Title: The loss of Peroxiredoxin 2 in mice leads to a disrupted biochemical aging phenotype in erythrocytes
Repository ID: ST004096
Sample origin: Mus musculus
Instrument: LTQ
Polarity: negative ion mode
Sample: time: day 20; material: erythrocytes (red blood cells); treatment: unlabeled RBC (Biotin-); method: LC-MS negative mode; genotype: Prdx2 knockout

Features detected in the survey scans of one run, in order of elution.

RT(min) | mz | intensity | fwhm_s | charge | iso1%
6.13 | 626.8 | 3.8e3 | 5 | - | -
6.13 | 483.4 | 2.7e3 | 4 | - | -
6.14 | 886.1 | 1.6e4 | 7 | - | -
6.14 | 300.4 | 9.5e3 | 4 | - | -
6.14 | 400.2 | 8.4e3 | 8 | - | -
6.14 | 633.7 | 7.4e3 | 4 | - | -
6.14 | 608.8 | 5.7e3 | 11 | - | -
6.14 | 675.6 | 4.9e3 | 6 | - | -
6.14 | 368.4 | 4.9e3 | 7 | - | -
6.14 | 673.8 | 4.5e3 | 8 | - | -
6.14 | 651.8 | 4.5e3 | 9 | - | -
6.14 | 707.0 | 4.2e3 | 2 | - | -
6.14 | 275.1 | 3.4e3 | 8 | - | -
6.14 | 492.5 | 2.9e3 | 5 | - | -
6.14 | 841.2 | 2.0e3 | 3 | - | -
6.14 | 464.0 | 1.1e4 | 4 | - | -
6.14 | 869.5 | 1.0e4 | 10 | - | -
6.14 | 420.4 | 9.6e3 | 7 | - | -
6.14 | 395.5 | 8.5e3 | 3 | - | -
6.14 | 803.5 | 6.2e3 | 6 | - | -
6.14 | 414.3 | 5.3e3 | 4 | - | -
6.14 | 356.1 | 5.1e3 | 6 | - | -
6.14 | 478.5 | 4.8e3 | 7 | - | -
6.14 | 829.6 | 4.3e3 | 5 | - | -
6.14 | 440.6 | 4.0e3 | 4 | - | -
6.14 | 458.4 | 3.0e3 | 4 | - | -
6.14 | 910.3 | 2.5e3 | 3 | - | -
6.15 | 299.3 | 1.1e4 | 9 | - | -
6.15 | 392.6 | 8.4e3 | 12 | - | -
6.15 | 181.1 | 8.1e3 | 16 | - | -
6.15 | 878.4 | 6.8e3 | 2 | - | -
6.15 | 250.3 | 6.5e3 | 6 | - | -
6.15 | 812.5 | 4.3e3 | 5 | - | -
6.15 | 292.3 | 4.0e3 | 7 | - | -
6.15 | 733.7 | 3.7e3 | 7 | - | -
6.15 | 564.7 | 3.5e3 | 5 | - | -
6.15 | 697.8 | 3.4e3 | 4 | - | -
6.15 | 376.4 | 2.8e3 | 3 | - | -
6.16 | 861.6 | 1.6e4 | 6 | - | -
6.16 | 298.4 | 1.5e4 | 3 | - | -
6.16 | 691.4 | 8.7e3 | 7 | - | -
6.16 | 507.7 | 8.6e3 | 4 | - | -
6.16 | 848.4 | 6.4e3 | 7 | - | -
6.16 | 796.6 | 5.9e3 | 6 | - | -
6.16 | 237.2 | 5.2e3 | 9 | - | -
6.16 | 504.8 | 4.6e3 | 3 | - | -
6.16 | 422.3 | 4.3e3 | 4 | - | -
6.16 | 746.5 | 3.5e3 | 2 | - | -
6.16 | 736.9 | 3.4e3 | 2 | - | -
6.16 | 854.2 | 1.3e4 | 8 | - | -
6.16 | 169.2 | 1.2e4 | 31 | - | -
6.16 | 397.3 | 9.6e3 | 2 | - | -
6.16 | 315.5 | 7.2e3 | 10 | - | -
6.16 | 680.6 | 5.9e3 | 5 | - | -
6.16 | 156.4 | 5.1e3 | 4 | - | -
6.16 | 593.6 | 5.1e3 | 10 | - | -
6.16 | 401.9 | 4.5e3 | 3 | - | -
6.16 | 304.3 | 3.9e3 | 9 | - | -
6.16 | 321.5 | 3.6e3 | 9 | - | -
6.16 | 428.5 | 3.5e3 | 7 | - | -
6.16 | 287.3 | 3.1e3 | 7 | - | -
6.16 | 259.9 | 2.6e3 | 7 | - | -
6.16 | 582.6 | 2.3e3 | 4 | - | -
6.17 | 622.7 | 7.8e3 | 7 | - | -
6.17 | 843.6 | 6.7e3 | 6 | - | -
6.17 | 610.8 | 6.5e3 | 6 | - | -
6.17 | 797.8 | 6.0e3 | 2 | - | -
6.17 | 740.6 | 5.9e3 | 3 | - | -
6.17 | 276.3 | 5.8e3 | 9 | - | -
6.17 | 433.4 | 5.7e3 | 10 | - | -
6.17 | 371.3 | 4.6e3 | 5 | - | -
6.17 | 416.7 | 4.4e3 | 5 | - | -
6.17 | 491.5 | 4.4e3 | 2 | - | -
6.17 | 372.2 | 4.1e3 | 2 | - | -
6.17 | 776.2 | 3.8e3 | 4 | - | -
6.18 | 271.3 | 1.1e4 | 36 | - | -
6.18 | 382.6 | 7.8e3 | 9 | - | -
6.18 | 374.3 | 7.1e3 | 9 | - | -
6.18 | 423.4 | 6.9e3 | 9 | - | -
6.18 | 338.6 | 6.2e3 | 6 | - | -
6.18 | 442.7 | 6.2e3 | 5 | - | -
6.18 | 709.2 | 5.7e3 | 7 | - | -
6.18 | 391.3 | 5.5e3 | 3 | - | -
6.18 | 383.6 | 5.2e3 | 3 | - | -
6.18 | 413.3 | 5.2e3 | 6 | - | -
6.18 | 291.3 | 5.1e3 | 3 | - | -
6.18 | 706.2 | 4.8e3 | 4 | - | -
6.18 | 548.9 | 2.9e3 | 5 | - | -
6.18 | 240.1 | 2.6e3 | 3 | - | -
6.18 | 859.6 | 1.6e4 | 7 | - | -
6.18 | 398.6 | 1.6e4 | 4 | - | -
6.18 | 168.2 | 1.1e4 | 23 | - | -
6.18 | 437.5 | 5.3e3 | 4 | - | -
6.18 | 549.4 | 5.2e3 | 2 | - | -
6.18 | 667.7 | 5.0e3 | 3 | - | -
6.18 | 441.7 | 4.9e3 | 5 | - | -
6.18 | 824.5 | 4.4e3 | 10 | - | -
6.18 | 688.2 | 4.1e3 | 5 | - | -
6.18 | 389.3 | 4.1e3 | 3 | - | -
6.18 | 596.6 | 2.6e3 | 7 | - | -
